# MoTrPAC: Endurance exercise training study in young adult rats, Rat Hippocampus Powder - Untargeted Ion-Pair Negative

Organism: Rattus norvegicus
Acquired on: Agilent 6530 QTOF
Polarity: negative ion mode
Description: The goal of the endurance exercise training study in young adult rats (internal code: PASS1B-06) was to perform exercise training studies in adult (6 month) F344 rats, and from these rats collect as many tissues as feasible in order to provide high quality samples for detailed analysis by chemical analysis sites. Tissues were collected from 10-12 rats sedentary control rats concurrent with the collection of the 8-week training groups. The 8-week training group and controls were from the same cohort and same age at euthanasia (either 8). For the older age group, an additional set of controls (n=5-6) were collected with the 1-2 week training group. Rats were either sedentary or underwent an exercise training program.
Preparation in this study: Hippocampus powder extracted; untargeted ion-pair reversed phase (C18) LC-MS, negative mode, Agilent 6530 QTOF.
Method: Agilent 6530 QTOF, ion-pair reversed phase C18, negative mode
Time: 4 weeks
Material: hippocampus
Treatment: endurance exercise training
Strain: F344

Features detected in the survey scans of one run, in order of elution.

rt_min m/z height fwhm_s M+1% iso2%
0.14 598.957 1.6e3 11 - -
0.23 472.968 1.1e3 19 - -
0.26 141.017 3.3e3 8 - -
0.28 59.015 4.3e3 6 - -
0.28 310.202 2.7e3 8 - -
0.29 518.950 1.7e3 47 - -
0.36 596.960 1.1e3 6 - -
0.41 532.917 1.3e3 9 - -
0.43 654.933 1.1e3 9 - -
0.44 574.953 1.2e3 23 - -
0.46 596.955 1.3e3 12 - -
0.48 534.916 1.5e3 31 - -
0.48 587.002 1.2e3 30 - -
0.48 692.905 1.1e3 16 - -
0.51 622.974 1.1e3 50 - -
0.53 528.899 1.2e3 12 - -
0.61 616.923 1.4e3 26 - -
0.61 398.981 1.3e3 13 - -
0.73 558.962 1.7e3 18 - -
0.76 550.887 1.1e3 28 - -
0.78 710.877 1.1e3 11 - -
0.79 534.924 1.2e3 8 - -
0.84 616.936 1.1e3 9 - -
0.86 522.971 1.2e3 18 - -
0.88 532.920 1.3e3 17 - -
0.91 374.992 1.4e3 6 - -
0.94 158.939 1.4e3 5 - -
0.97 116.929 2.0e3 13 - -
0.97 1037.932 1.9e3 20 - -
0.99 804.968 2.7e3 5 - -
1.01 644.988 5.2e3 3 - -
1.01 620.994 4.7e3 4 - -
1.01 602.977 3.3e3 6 - -
1.01 592.937 2.8e3 3 - -
1.01 520.970 2.3e3 5 - -
1.01 956.969 1.6e3 4 - -
1.04 782.966 2.6e3 6 - -
1.04 1164.902 2.6e3 5 - -
1.09 1107.913 3.8e3 8 - -
1.11 254.984 4.3e3 5 - -
1.11 486.037 2.7e3 4 - -
1.11 660.003 2.5e3 6 - -
1.11 1090.463 1.9e3 5 - -
1.11 1035.961 1.6e3 5 - -
1.12 1113.934 6.0e3 5 107 68
1.12 618.965 5.9e3 4 - -
1.12 1122.852 5.8e3 5 - -
1.12 1121.919 5.8e3 5 - -
1.12 1032.925 5.8e3 5 54 -
1.12 1162.926 5.6e3 5 - -
1.12 829.038 5.2e3 5 - -
1.12 634.939 5.2e3 6 - -
1.12 1108.880 4.9e3 5 - -
1.12 1031.927 4.8e3 5 - -
1.12 1023.935 4.7e3 5 - -
1.12 1178.904 4.6e3 6 78 -
1.12 940.864 4.4e3 5 - -
1.12 1146.940 4.3e3 8 - -
1.12 911.042 4.3e3 6 - -
1.12 1131.413 4.0e3 4 121 -
1.12 1026.873 4.0e3 5 - -
1.12 1156.438 3.9e3 5 68 -
1.12 1039.915 3.9e3 7 - -
1.12 942.861 3.8e3 5 - -
1.12 1148.931 3.7e3 5 47 -
1.12 982.936 3.7e3 8 - -
1.12 1048.901 3.6e3 5 - -
1.12 1163.426 3.6e3 5 204 -
1.12 1097.956 3.5e3 5 - -
1.12 1097.890 3.3e3 5 - -
1.12 1114.436 3.0e3 5 214 -
1.12 1130.412 3.0e3 4 - -
1.12 999.910 3.0e3 4 - -
1.12 1066.445 2.9e3 5 151 -
1.12 1138.402 2.9e3 4 - -
1.12 241.007 2.7e3 4 - -
1.12 998.916 2.7e3 12 - -
1.12 966.957 2.7e3 6 - -
1.12 748.895 2.6e3 7 - -
1.12 1024.440 2.6e3 5 88 -
1.12 1099.449 2.4e3 8 122 -
1.12 1048.963 2.4e3 4 - -
1.12 1065.445 2.3e3 4 - -
1.12 799.028 2.3e3 6 - -
1.12 994.999 2.3e3 6 - -
1.12 1058.448 2.3e3 4 - -
1.12 1057.452 2.1e3 4 - -
1.12 783.059 1.7e3 5 - -
1.12 742.012 1.5e3 5 - -
1.14 1064.942 5.9e3 5 93 75
1.14 649.046 5.5e3 6 - -
1.14 1080.919 5.4e3 5 - -
1.14 928.889 5.4e3 5 - -
1.14 1040.907 5.3e3 5 62 -
1.14 1015.951 5.2e3 5 101 47
1.14 1195.938 5.1e3 5 - -
1.14 1123.426 5.0e3 5 115 -
1.14 782.979 5.0e3 5 - -
1.14 1171.416 4.8e3 5 92 74
1.14 1073.434 4.7e3 4 87 -
1.14 1137.899 4.7e3 6 - -
1.14 1107.002 4.4e3 5 - -
1.14 1107.443 4.4e3 5 - -
1.14 1098.940 3.9e3 9 74 -
1.14 1009.024 3.7e3 6 - -
1.14 1106.445 3.7e3 5 - -
1.14 731.054 3.4e3 5 - -
1.14 602.991 3.4e3 5 - -
1.14 1155.437 3.3e3 5 - -
1.14 1082.420 3.2e3 4 101 -
1.14 941.929 3.2e3 4 - -
1.14 1197.438 3.2e3 5 131 -
1.14 929.020 3.1e3 4 - -
1.14 159.001 3.1e3 4 - -
1.14 1147.447 2.9e3 5 94 -
1.14 1032.426 2.8e3 5 97 -
1.14 650.914 2.7e3 4 - -
1.14 934.939 2.6e3 5 - -
1.14 984.931 2.6e3 4 - -
1.14 1181.910 2.6e3 6 - -
1.14 950.912 2.5e3 5 - -
1.14 536.956 2.5e3 5 - -
1.14 684.998 2.4e3 5 - -
1.14 1000.971 2.4e3 5 - -
1.16 469.057 3.0e3 5 - -
1.16 1044.968 2.3e3 8 - -
1.16 813.058 2.2e3 5 - -
1.16 1011.016 1.9e3 6 - -
1.16 827.037 1.7e3 4 - -
1.22 325.126 4.7e3 4 - -
1.22 316.117 2.7e3 5 - -
1.22 242.080 2.4e3 5 - -
1.22 127.052 2.4e3 6 - -
1.24 614.175 5.2e3 3 - -
1.24 659.268 5.0e3 4 - -
1.24 739.190 4.7e3 4 - -
1.24 565.170 4.4e3 4 - -
1.24 410.127 4.0e3 4 - -
1.24 669.094 3.3e3 5 - -
1.24 447.114 2.7e3 5 - -
1.24 271.004 2.2e3 7 - -
1.24 653.120 2.1e3 5 - -
1.26 732.116 6.0e3 4 - -
1.26 864.204 3.9e3 4 - -
1.26 660.157 3.2e3 4 - -
1.26 459.140 2.3e3 5 - -
1.26 521.033 1.9e3 5 - -
1.26 1141.264 1.8e3 4 - -
1.27 374.037 5.7e3 4 - -
1.27 331.094 4.5e3 7 - -
1.27 596.161 1.8e3 5 - -
1.29 507.146 4.9e3 5 - -
1.29 126.004 4.4e3 9 - -
1.29 726.216 3.7e3 3 - -
1.29 364.093 1.6e3 7 - -
1.29 993.308 1.3e3 5 - -
1.31 601.201 3.4e3 4 - -
1.31 470.133 2.2e3 4 - -
1.31 664.304 1.4e3 4 - -
1.31 863.339 1.3e3 4 - -
1.31 1125.478 1.2e3 4 - -
1.32 1041.492 5.1e3 4 58 -
1.32 1073.394 3.8e3 5 48 -
1.32 1170.038 1.7e3 4 - -
1.32 1193.615 1.4e3 4 69 -
1.34 192.088 3.8e3 8 - -
1.34 1079.449 2.7e3 4 40 -
1.34 407.200 2.2e3 4 - -
1.34 669.339 1.8e3 4 - -
1.34 1057.420 1.2e3 5 - -
1.34 669.204 1.1e3 8 - -
1.34 539.196 1.1e3 5 - -
1.36 595.317 5.7e3 4 - -
1.36 1045.010 3.2e3 6 - -
1.36 283.113 2.5e3 6 - -
1.36 589.262 2.4e3 4 - -
1.36 430.152 2.1e3 4 - -
1.36 561.224 1.8e3 4 - -
1.36 692.293 1.5e3 5 - -
1.36 436.116 1.2e3 6 - -
1.36 555.172 1.1e3 4 - -
1.37 277.060 2.5e3 5 - -
1.37 341.108 2.3e3 4 - -
1.37 796.283 1.8e3 4 - -
1.37 556.165 1.5e3 6 - -
1.39 716.286 3.6e3 3 - -
1.39 307.074 3.4e3 3 - -
1.39 454.089 2.6e3 5 - -
1.39 413.110 1.8e3 5 - -
1.39 436.077 1.4e3 6 - -
1.41 637.212 4.1e3 5 - -
1.41 726.236 4.1e3 4 - -
1.41 454.141 3.7e3 5 - -
1.41 909.302 3.5e3 3 - -
1.41 448.093 2.5e3 3 - -
1.41 293.064 1.2e3 5 - -
1.42 778.232 5.1e3 4 25 -
1.42 919.252 5.0e3 5 25 -
1.42 422.051 4.5e3 6 - -
1.42 835.157 3.9e3 5 - -
1.42 1060.270 3.7e3 4 - -
1.42 694.139 3.7e3 5 - -
1.42 1159.242 3.2e3 5 28 -
1.42 553.120 3.0e3 5 - -
1.42 1008.273 2.7e3 5 - -
1.42 889.236 2.2e3 4 - -
1.42 617.148 2.1e3 6 - -
1.42 1050.321 2.0e3 4 - -
1.42 976.175 1.9e3 4 - -
1.42 1171.270 1.5e3 5 - -
1.42 566.163 1.2e3 5 - -
1.42 871.150 1.1e3 6 - -
1.44 78.960 4.6e3 15 - -
1.44 1018.222 4.0e3 5 29 -
1.44 899.186 3.0e3 6 - -
1.44 758.167 2.7e3 6 - -
1.44 998.158 2.1e3 4 - -
1.44 915.158 2.1e3 4 - -
1.44 1181.222 2.0e3 6 43 -
1.44 857.138 1.9e3 5 - -
1.44 1056.176 1.6e3 5 - -
1.44 486.079 1.5e3 18 - -
1.44 1082.249 1.5e3 5 - -
1.44 1139.175 1.5e3 5 55 -
1.44 716.120 1.4e3 5 - -
1.44 774.136 1.4e3 5 - -
1.44 873.112 1.2e3 8 - -
1.44 116.072 1.2e3 8 - -
1.46 647.163 5.2e3 10 - -
1.46 1040.205 2.3e3 6 - -
1.46 242.080 2.2e3 8 - -
1.46 888.156 1.9e3 13 - -
1.46 1078.158 1.4e3 6 - -
1.46 830.229 1.3e3 10 - -
1.46 332.038 1.3e3 12 - -
1.46 1020.145 1.2e3 5 - -
1.46 1155.150 1.2e3 6 - -
1.46 669.146 1.1e3 10 - -
1.46 1062.182 1.1e3 6 - -
1.46 937.140 1.1e3 4 - -
1.47 929.201 4.8e3 11 28 -
1.47 627.098 4.8e3 14 21 -
1.47 726.070 4.1e3 16 - -
1.47 1070.219 4.0e3 11 30 17
1.47 810.165 2.1e3 12 30 -
1.47 506.144 2.0e3 11 - -
1.47 481.987 1.7e3 20 - -
1.47 1051.157 1.6e3 11 - -
1.47 1112.264 1.4e3 9 - -
1.47 1126.144 1.1e3 10 - -
1.49 768.117 5.6e3 15 - -
1.49 746.135 3.9e3 12 21 -
1.49 314.028 3.3e3 13 24 -
1.49 643.070 2.6e3 15 - -
1.49 1092.202 2.5e3 10 - -
1.49 1108.169 2.0e3 12 - -
1.49 790.098 1.9e3 17 - -
1.49 346.055 1.5e3 15 - -
1.49 967.153 1.5e3 11 - -
1.49 1130.151 1.4e3 12 - -
1.49 1192.170 1.3e3 13 - -
1.49 477.030 1.1e3 10 - -
1.51 951.181 3.0e3 10 - -
1.51 1066.124 3.0e3 12 32 -
1.51 174.041 2.7e3 11 - -
1.51 1072.136 2.5e3 14 29 -
1.51 173.010 2.0e3 12 - -
1.51 789.184 1.7e3 9 - -
1.51 971.246 1.4e3 10 - -
1.51 989.132 1.1e3 11 - -
1.52 909.136 5.6e3 12 18 -
1.52 1169.193 4.1e3 12 32 26
1.52 784.088 3.3e3 14 31 -
1.52 925.107 3.3e3 12 26 -
1.52 1088.107 2.5e3 15 32 -
1.52 1084.094 1.4e3 13 - -
1.52 142.999 1.2e3 10 - -
1.52 1114.183 1.2e3 12 - -
1.52 805.181 1.1e3 12 - -
1.52 1148.129 1.1e3 7 - -
1.54 1028.172 6.0e3 13 30 12
1.54 1050.155 5.0e3 12 - -
1.54 1191.173 4.3e3 12 - -
1.54 986.125 4.1e3 14 26 -
1.54 742.040 3.2e3 16 - -
1.54 931.117 2.4e3 14 - -
1.54 563.070 2.3e3 13 - -
1.54 943.075 1.7e3 12 - -
1.54 826.135 1.5e3 9 - -
1.54 802.058 1.4e3 13 43 -
1.54 953.101 1.1e3 15 - -
1.56 704.088 5.5e3 15 20 -
1.56 601.022 3.3e3 16 - -
1.56 460.005 2.9e3 17 - -
1.56 1110.091 1.6e3 14 - -
1.56 763.136 1.4e3 10 - -
1.56 1009.109 1.2e3 14 48 -
1.56 781.990 1.1e3 17 - -
1.56 1126.059 1.1e3 15 - -
1.57 1024.077 2.7e3 14 28 -
1.57 947.089 2.5e3 15 - -
1.57 806.069 1.9e3 12 - -
1.57 965.059 1.4e3 15 - -
1.57 921.014 1.2e3 9 - -
1.59 303.013 5.2e3 16 - -
1.59 867.089 4.6e3 14 - -
1.59 585.051 4.6e3 16 - -
1.59 1149.126 4.3e3 12 30 -
1.59 883.059 3.2e3 14 23 -
1.59 1165.096 2.8e3 14 30 -
1.59 1046.060 2.7e3 15 35 -
1.59 1187.079 2.7e3 13 29 28
1.59 1127.145 2.6e3 13 49 -
1.59 1171.109 2.2e3 14 45 -
1.59 318.987 1.7e3 15 - -
1.59 901.027 1.1e3 15 - -
1.61 905.040 2.7e3 16 35 -
1.61 623.004 2.5e3 17 - -
1.61 969.070 1.3e3 16 - -
1.61 923.009 1.3e3 14 - -
1.61 760.008 1.3e3 15 - -
1.62 1008.108 4.0e3 15 - -
1.62 764.023 3.1e3 14 - -
1.62 748.052 2.6e3 15 - -
1.62 1030.089 2.4e3 14 - -
1.62 1068.041 2.0e3 14 34 26
1.62 383.098 1.8e3 7 - -
1.62 982.993 1.8e3 18 - -
1.62 1106.077 1.6e3 13 - -
1.62 955.975 1.5e3 20 - -
1.62 786.008 1.5e3 11 - -
1.62 911.054 1.5e3 8 - -
1.62 618.989 1.3e3 10 - -
1.64 607.034 2.1e3 18 - -
1.64 927.025 2.0e3 12 26 -
1.64 466.014 2.0e3 19 - -
1.64 373.077 1.9e3 16 - -
1.64 1062.026 1.5e3 20 - -
1.64 1084.010 1.4e3 20 - -
1.64 629.014 1.2e3 11 - -
1.64 644.986 1.2e3 16 - -
1.64 640.971 1.1e3 12 - -
1.66 981.020 5.8e3 43 25 -
1.66 239.938 2.4e3 14 - -
1.66 889.070 2.2e3 17 - -
1.66 1090.023 1.6e3 8 - -
1.66 824.036 1.5e3 8 - -
1.66 770.034 1.3e3 12 - -
1.66 1052.071 1.3e3 14 - -
1.66 1193.088 1.3e3 15 - -
1.67 949.006 1.5e3 9 39 -
1.67 801.974 1.3e3 8 - -
1.67 942.994 1.3e3 14 - -
1.67 400.984 1.3e3 8 - -
1.69 243.063 2.0e3 9 - -
1.69 786.003 1.7e3 16 - -
1.74 111.020 2.0e3 9 - -
1.76 205.035 1.4e3 11 - -
1.77 375.134 1.5e3 5 - -
1.81 148.044 3.3e3 8 - -
1.81 124.008 2.6e3 13 - -
1.81 388.035 1.4e3 12 - -
1.81 488.011 1.2e3 13 - -
1.82 230.047 2.9e3 9 - -
1.82 319.077 2.5e3 7 - -
1.82 477.066 1.4e3 5 - -
1.82 306.033 1.3e3 9 - -
1.82 502.031 1.3e3 5 - -
1.84 470.040 1.5e3 10 - -
1.86 141.017 2.8e3 12 - -
1.86 646.002 1.6e3 6 - -
1.86 570.009 1.3e3 11 - -
1.86 140.010 1.3e3 6 - -
1.86 647.995 1.1e3 12 - -
1.86 1040.038 1.1e3 15 - -
1.87 222.081 1.6e3 13 - -
1.87 59.015 1.2e3 26 - -
1.89 217.003 2.8e3 25 - -
1.89 658.954 1.1e3 6 - -
1.89 620.990 1.1e3 8 - -
1.91 480.986 2.5e3 18 - -
1.92 463.014 2.3e3 16 32 -
1.92 381.009 1.7e3 20 - -
1.92 143.992 1.3e3 10 - -
1.99 299.006 1.6e3 22 - -
1.99 490.965 1.6e3 11 - -
1.99 533.042 1.4e3 6 - -
1.99 574.956 1.3e3 7 - -
1.99 416.975 1.1e3 11 - -
2.01 321.019 1.6e3 11 - -
2.01 496.977 1.5e3 9 - -
2.01 220.009 1.3e3 10 - -
2.01 510.930 1.1e3 7 - -
2.01 590.952 1.1e3 9 - -
2.02 293.052 1.9e3 9 - -
2.02 1051.947 1.6e3 32 - -
2.02 473.022 1.2e3 6 - -
2.04 135.032 4.9e3 13 - -
2.04 1038.933 1.8e3 41 - -
2.04 638.974 1.6e3 20 - -
